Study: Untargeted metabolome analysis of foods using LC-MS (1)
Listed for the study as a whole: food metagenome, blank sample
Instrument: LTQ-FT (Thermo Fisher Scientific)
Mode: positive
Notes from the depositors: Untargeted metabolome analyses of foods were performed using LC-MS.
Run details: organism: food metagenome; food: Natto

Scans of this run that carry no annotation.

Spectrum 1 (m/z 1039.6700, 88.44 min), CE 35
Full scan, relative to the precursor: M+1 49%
Masse 520.392 Int. 999
Masse 502.419 Int. 383
Masse 623.289 Int. 106
Masse 534.479 Int. 71

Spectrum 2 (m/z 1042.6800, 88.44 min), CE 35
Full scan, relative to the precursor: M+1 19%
Masse 521.362 Int. 999
Masse 522.423 Int. 802
Masse 520.364 Int. 588
Masse 503.398 Int. 349
Masse 504.434 Int. 307
Masse 502.476 Int. 184
Masse 523.469 Int. 174
Masse 624.411 Int. 120
Masse 625.545 Int. 104
Masse 535.507 Int. 97
Masse 536.509 Int. 57
Masse 505.739 Int. 32
Masse 623.290 Int. 32

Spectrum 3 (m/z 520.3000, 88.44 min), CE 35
Masse 502.483 Int. 999
Masse 184.025 Int. 162

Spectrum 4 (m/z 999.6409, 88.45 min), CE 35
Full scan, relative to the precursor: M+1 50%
Masse 520.755 Int. 999
Masse 464.300 Int. 701
Masse 482.265 Int. 697
Masse 502.545 Int. 503
Masse 726.107 Int. 234
Masse 623.087 Int. 176
Masse 914.696 Int. 142

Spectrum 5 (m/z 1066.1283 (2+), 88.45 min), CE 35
Masse 1987.232 Int. 999
Masse 1979.642 Int. 455
Masse 1978.622 Int. 261
Masse 1888.500 Int. 248
Masse 1974.404 Int. 236
Masse 1999.036 Int. 96
Masse 1922.605 Int. 91
Masse 1952.414 Int. 91
Masse 1885.582 Int. 81
Masse 1994.989 Int. 55
Masse 1944.749 Int. 41
Masse 1994.041 Int. 40
Masse 1612.401 Int. 38
Masse 1915.908 Int. 35
Masse 1891.300 Int. 34
Masse 1984.021 Int. 31
Masse 1959.073 Int. 30

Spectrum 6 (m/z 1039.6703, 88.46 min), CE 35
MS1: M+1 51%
Masse 520.369 Int. 999
Masse 502.488 Int. 343
Masse 623.394 Int. 99
Masse 534.431 Int. 79

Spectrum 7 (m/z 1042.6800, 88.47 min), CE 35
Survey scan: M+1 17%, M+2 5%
Masse 521.440 Int. 999
Masse 520.416 Int. 685
Masse 522.425 Int. 623
Masse 503.412 Int. 452
Masse 504.441 Int. 313
Masse 523.429 Int. 184
Masse 502.478 Int. 160
Masse 625.356 Int. 82
Masse 623.793 Int. 72
Masse 624.613 Int. 62
Masse 536.449 Int. 49
Masse 982.836 Int. 43
Masse 626.331 Int. 36
Masse 984.083 Int. 30

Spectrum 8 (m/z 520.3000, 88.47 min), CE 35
Masse 502.476 Int. 999
Masse 184.054 Int. 126

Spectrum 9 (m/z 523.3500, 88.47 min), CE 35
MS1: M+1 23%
Masse 505.423 Int. 999
Masse 504.366 Int. 905
Masse 184.027 Int. 146
Masse 186.046 Int. 110
Masse 185.004 Int. 95
Masse 502.533 Int. 33

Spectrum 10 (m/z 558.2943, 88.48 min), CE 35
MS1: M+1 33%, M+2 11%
Masse 499.279 Int. 999
Masse 444.240 Int. 218
Masse 530.383 Int. 161
Masse 439.936 Int. 116
Masse 539.331 Int. 49

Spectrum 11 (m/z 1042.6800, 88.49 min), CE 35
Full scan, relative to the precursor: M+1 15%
Masse 521.417 Int. 999
Masse 522.407 Int. 839
Masse 520.354 Int. 597
Masse 503.410 Int. 286
Masse 504.418 Int. 267
Masse 523.534 Int. 252
Masse 502.397 Int. 180
Masse 505.405 Int. 99
Masse 625.445 Int. 95
Masse 535.469 Int. 88
Masse 624.336 Int. 76
Masse 534.213 Int. 48
Masse 536.607 Int. 40
Masse 1024.709 Int. 40
Masse 623.229 Int. 33

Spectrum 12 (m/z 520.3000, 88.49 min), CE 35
Masse 502.426 Int. 999
Masse 184.114 Int. 197

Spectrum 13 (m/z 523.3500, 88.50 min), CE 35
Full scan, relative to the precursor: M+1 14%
Masse 505.537 Int. 999
Masse 504.591 Int. 375
Masse 183.972 Int. 104
Masse 503.582 Int. 77
Masse 185.009 Int. 63
Masse 185.990 Int. 36

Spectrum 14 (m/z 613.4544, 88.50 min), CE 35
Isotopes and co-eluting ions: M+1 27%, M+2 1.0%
Masse 427.237 Int. 999
Masse 426.241 Int. 722
Masse 596.338 Int. 125
Masse 483.308 Int. 87
Masse 595.586 Int. 86
Masse 443.405 Int. 77
Masse 398.293 Int. 76
Masse 413.454 Int. 62
Masse 245.134 Int. 59
Masse 399.328 Int. 49
Masse 370.227 Int. 45
Masse 605.109 Int. 43

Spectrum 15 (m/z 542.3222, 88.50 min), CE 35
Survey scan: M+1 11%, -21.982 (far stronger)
Masse 483.334 Int. 999

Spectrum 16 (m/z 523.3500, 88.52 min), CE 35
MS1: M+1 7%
Masse 505.533 Int. 999
Masse 504.592 Int. 440
Masse 186.113 Int. 101
Masse 503.474 Int. 100
Masse 184.041 Int. 81
Masse 185.068 Int. 66

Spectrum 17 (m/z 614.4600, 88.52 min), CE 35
Masse 426.175 Int. 999
Masse 427.280 Int. 943
Masse 443.376 Int. 128
Masse 483.117 Int. 121
Masse 596.229 Int. 120
Masse 444.540 Int. 106
Masse 550.266 Int. 42
Masse 398.083 Int. 41
Masse 578.398 Int. 41
Masse 370.193 Int. 40
Masse 399.091 Int. 38
Masse 595.066 Int. 36

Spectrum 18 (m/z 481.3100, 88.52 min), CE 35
Masse 463.433 Int. 999
Masse 340.352 Int. 699
Masse 462.784 Int. 516
Masse 339.264 Int. 105
Masse 420.117 Int. 92

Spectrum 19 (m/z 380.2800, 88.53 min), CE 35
Masse 261.221 Int. 999
Masse 362.331 Int. 849
Masse 119.858 Int. 234
Masse 243.216 Int. 174
Masse 336.292 Int. 90
Masse 344.185 Int. 80
Masse 310.148 Int. 71
Masse 324.248 Int. 68
Masse 272.111 Int. 63
Masse 215.172 Int. 41
Masse 338.241 Int. 39
Masse 279.281 Int. 37
Masse 258.177 Int. 36
Masse 249.075 Int. 36
Masse 334.305 Int. 36
Masse 316.004 Int. 35
Masse 135.166 Int. 35
Masse 222.970 Int. 31

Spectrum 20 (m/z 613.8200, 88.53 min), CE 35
Masse 426.220 Int. 999
Masse 443.284 Int. 104
Masse 398.302 Int. 30

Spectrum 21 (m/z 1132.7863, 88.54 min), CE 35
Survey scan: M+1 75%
Masse 592.743 Int. 999

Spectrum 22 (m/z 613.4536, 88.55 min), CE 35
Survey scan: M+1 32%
Masse 427.385 Int. 999
Masse 426.205 Int. 565
Masse 399.301 Int. 120
Masse 443.142 Int. 114
Masse 444.256 Int. 41
Masse 190.004 Int. 40
Masse 253.298 Int. 37
Masse 595.719 Int. 36
Masse 599.267 Int. 32

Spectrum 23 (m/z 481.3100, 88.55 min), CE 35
Masse 463.131 Int. 999
Masse 420.206 Int. 54

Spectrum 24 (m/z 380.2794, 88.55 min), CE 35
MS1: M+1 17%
Masse 261.271 Int. 999
Masse 362.356 Int. 864
Masse 119.942 Int. 265
Masse 336.405 Int. 187
Masse 243.214 Int. 185
Masse 334.269 Int. 137
Masse 296.300 Int. 57
Masse 363.207 Int. 56
Masse 258.179 Int. 51
Masse 286.115 Int. 50
Masse 272.301 Int. 45
Masse 324.233 Int. 38

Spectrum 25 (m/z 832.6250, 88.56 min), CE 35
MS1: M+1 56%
Masse 496.503 Int. 999
Masse 419.339 Int. 112
Masse 337.341 Int. 50

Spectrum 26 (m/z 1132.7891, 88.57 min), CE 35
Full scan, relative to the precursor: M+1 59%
Masse 495.178 Int. 999
Masse 318.134 Int. 577
Masse 1095.799 Int. 403

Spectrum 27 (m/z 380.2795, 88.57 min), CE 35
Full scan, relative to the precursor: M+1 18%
Masse 362.357 Int. 999
Masse 261.295 Int. 859
Masse 120.018 Int. 327
Masse 243.245 Int. 247
Masse 336.320 Int. 93
Masse 163.098 Int. 83
Masse 279.264 Int. 63
Masse 258.051 Int. 60
Masse 177.042 Int. 57
Masse 314.114 Int. 39
Masse 337.839 Int. 36
Masse 357.349 Int. 35
Masse 233.196 Int. 33
Masse 270.259 Int. 31

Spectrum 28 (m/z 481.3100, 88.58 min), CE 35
Masse 463.387 Int. 999
Masse 340.391 Int. 680
Masse 462.753 Int. 330
Masse 339.180 Int. 130
Masse 420.255 Int. 36

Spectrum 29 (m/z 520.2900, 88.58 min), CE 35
Masse 502.432 Int. 999
Masse 184.046 Int. 131

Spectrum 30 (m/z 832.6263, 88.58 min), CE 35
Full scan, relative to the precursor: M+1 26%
Masse 496.545 Int. 999
Masse 419.345 Int. 180
Masse 535.334 Int. 43
Masse 814.611 Int. 40
Masse 795.833 Int. 40
Masse 828.620 Int. 39
